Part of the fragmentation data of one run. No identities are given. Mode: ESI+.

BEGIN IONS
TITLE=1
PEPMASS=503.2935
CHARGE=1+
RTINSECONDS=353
91.9106 3
105.8587 3
129.8919 3
324.2290 19
325.2319 4
329.6842 3
395.2649 5
439.2928 100
440.2973 7
496.8507 3
503.2917 74
END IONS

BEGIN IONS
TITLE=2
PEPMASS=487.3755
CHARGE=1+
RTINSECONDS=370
50.0260 4
66.4263 4
70.1478 4
74.1244 4
82.3816 4
98.8387 4
280.6120 5
361.1750 16
487.3815 100
END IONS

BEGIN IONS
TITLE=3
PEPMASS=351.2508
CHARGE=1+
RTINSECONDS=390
65.0658 2
157.1005 3
311.1984 12
351.2506 100
END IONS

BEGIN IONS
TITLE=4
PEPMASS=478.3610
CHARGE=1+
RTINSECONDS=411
80.9482 5
90.9770 2
163.7963 3
173.0703 2
266.1201 3
437.3021 59
438.3064 12
478.3614 100
END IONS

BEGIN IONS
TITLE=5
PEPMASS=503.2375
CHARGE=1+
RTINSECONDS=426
53.9582 13
100.0433 17
394.0131 20
435.2490 100
END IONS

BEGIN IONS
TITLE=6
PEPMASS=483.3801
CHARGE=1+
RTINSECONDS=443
53.9291 3
64.9777 9
90.9770 6
91.9127 7
193.1203 19
313.2489 8
331.2575 16
347.1978 6
380.9058 5
389.8396 5
483.3867 100
END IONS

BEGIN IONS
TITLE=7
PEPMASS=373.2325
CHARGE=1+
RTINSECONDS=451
191.0296 15
324.3707 4
340.0333 4
373.2323 100
END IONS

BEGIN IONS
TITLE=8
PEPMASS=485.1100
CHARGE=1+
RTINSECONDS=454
64.9777 3
91.9122 2
105.1066 2
120.0181 2
139.9939 2
141.8361 2
187.0358 2
239.1055 2
321.2762 5
380.1605 2
415.1541 2
485.1132 100
END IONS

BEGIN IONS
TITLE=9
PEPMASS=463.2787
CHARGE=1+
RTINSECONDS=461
56.4633 4
59.6621 4
60.4454 5
76.5096 5
122.3850 6
150.2057 6
299.1955 38
369.2186 6
463.2798 100
END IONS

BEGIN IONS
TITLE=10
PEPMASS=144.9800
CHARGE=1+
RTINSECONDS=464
62.9295 18
103.9555 13
121.9662 100
144.9823 5
END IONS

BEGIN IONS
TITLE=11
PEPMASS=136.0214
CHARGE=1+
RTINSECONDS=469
70.9421 3
81.0704 3
93.0698 5
94.0651 3
95.0851 4
107.0855 11
136.0217 100
END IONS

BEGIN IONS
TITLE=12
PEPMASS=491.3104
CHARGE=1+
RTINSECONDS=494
90.9767 3
114.8541 2
141.0730 2
188.1952 2
301.2098 2
337.8268 2
341.2435 27
342.2457 4
491.3111 100
END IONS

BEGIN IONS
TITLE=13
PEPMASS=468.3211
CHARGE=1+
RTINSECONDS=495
54.9588 3
140.9389 4
172.0491 11
265.1128 4
319.2609 16
419.3016 3
435.1572 4
450.9335 4
468.3210 100
END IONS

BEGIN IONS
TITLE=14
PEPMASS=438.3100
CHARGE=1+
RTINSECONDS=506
129.9085 8
278.9684 7
289.2511 36
334.2754 8
438.3097 100
END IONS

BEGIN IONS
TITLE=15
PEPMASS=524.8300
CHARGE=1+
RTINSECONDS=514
50.0404 5
60.0636 5
98.1019 6
132.9845 7
151.1682 7
184.8888 100
199.1716 7
252.8763 88
320.8642 39
453.0936 8
521.5161 7
END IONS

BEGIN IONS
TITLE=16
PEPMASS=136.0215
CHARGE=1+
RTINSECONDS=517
70.9422 4
136.0216 100
END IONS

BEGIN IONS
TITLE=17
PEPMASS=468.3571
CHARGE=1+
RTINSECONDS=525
186.0650 14
305.2811 10
468.3573 100
END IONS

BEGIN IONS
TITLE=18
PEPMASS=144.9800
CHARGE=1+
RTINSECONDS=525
62.9295 19
103.9556 12
121.9662 100
144.9821 6
END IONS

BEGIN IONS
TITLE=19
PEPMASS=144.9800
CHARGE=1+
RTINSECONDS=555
62.9295 18
103.9555 12
121.9662 100
144.9822 6
END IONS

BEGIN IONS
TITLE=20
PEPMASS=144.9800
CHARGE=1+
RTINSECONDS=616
62.9295 18
103.9556 12
121.9662 100
144.9822 6
END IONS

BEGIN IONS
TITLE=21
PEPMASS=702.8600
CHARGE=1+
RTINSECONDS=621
77.9664 4
90.9765 57
102.9744 4
134.9199 4
158.9642 62
226.9515 100
347.8951 5
362.0551 5
362.9256 9
517.4097 6
END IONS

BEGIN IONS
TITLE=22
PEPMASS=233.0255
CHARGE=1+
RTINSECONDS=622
59.9947 5
82.0466 6
87.9771 50
94.9688 7
104.0083 100
105.0037 15
147.0140 30
174.1280 9
208.0775 7
END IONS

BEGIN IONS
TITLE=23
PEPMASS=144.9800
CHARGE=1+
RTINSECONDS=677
62.9295 17
103.9556 12
121.9662 100
144.9822 6
END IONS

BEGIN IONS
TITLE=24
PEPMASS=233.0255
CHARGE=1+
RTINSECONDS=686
82.0569 6
87.9771 41
101.9704 5
104.0083 100
105.0037 8
147.0145 27
END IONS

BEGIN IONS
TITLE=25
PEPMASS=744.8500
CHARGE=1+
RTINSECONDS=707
64.9779 55
90.9766 5
158.9642 6
200.9524 100
226.9518 4
336.9273 23
404.9164 2
END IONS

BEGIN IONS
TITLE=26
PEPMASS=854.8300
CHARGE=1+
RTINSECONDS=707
64.9779 42
90.9769 16
98.0774 4
158.9641 5
162.1445 4
174.9532 100
200.9520 54
226.9510 7
242.8064 3
242.9416 24
310.9275 42
378.9143 21
446.9037 7
END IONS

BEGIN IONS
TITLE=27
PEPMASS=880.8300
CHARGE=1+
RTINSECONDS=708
64.9779 40
90.9768 10
158.9643 9
200.9524 100
226.9519 11
336.9269 23
404.9144 7
472.8989 3
END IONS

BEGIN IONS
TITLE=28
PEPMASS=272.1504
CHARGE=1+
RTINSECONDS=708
56.0092 3
75.0938 3
84.0443 3
90.9772 5
107.0607 7
124.0871 27
125.0898 3
148.0870 42
149.0708 6
149.0905 6
172.0866 4
189.1136 20
190.0968 4
213.1131 24
230.1405 34
231.1229 26
254.1414 7
272.1490 100
END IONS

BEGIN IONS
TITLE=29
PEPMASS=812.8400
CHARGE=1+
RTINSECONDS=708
64.9779 46
90.9767 9
91.9100 3
158.9646 9
200.9525 100
226.9522 4
336.9271 24
404.9142 7
743.7812 2
END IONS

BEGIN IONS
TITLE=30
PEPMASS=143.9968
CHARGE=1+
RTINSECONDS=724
56.9653 4
60.9581 2
62.9295 13
70.0129 5
79.0181 26
84.9599 100
88.0233 11
97.0077 5
102.9703 17
103.9556 9
116.9721 2
120.0237 9
120.9650 5
120.9808 5
121.9662 79
122.0193 48
END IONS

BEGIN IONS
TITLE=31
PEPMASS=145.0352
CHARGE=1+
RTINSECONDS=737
62.9296 8
84.9599 26
97.0077 6
102.9704 4
103.9556 5
104.0087 4
121.9663 45
122.0193 100
126.9556 2
145.0357 2
END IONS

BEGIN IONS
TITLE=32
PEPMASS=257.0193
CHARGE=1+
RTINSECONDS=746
53.9437 7
84.9599 16
90.0233 7
111.0892 100
140.1295 7
148.9703 7
154.8598 7
172.9617 7
189.0319 39
END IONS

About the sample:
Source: Rattus norvegicus
Instrument: Q Exactive
Preparation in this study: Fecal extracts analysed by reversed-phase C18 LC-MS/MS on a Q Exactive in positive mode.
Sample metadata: setting: normal light-dark cycle; treatment: prebiotic diet; material: feces
Project: ONR Primary - Rat - fecal
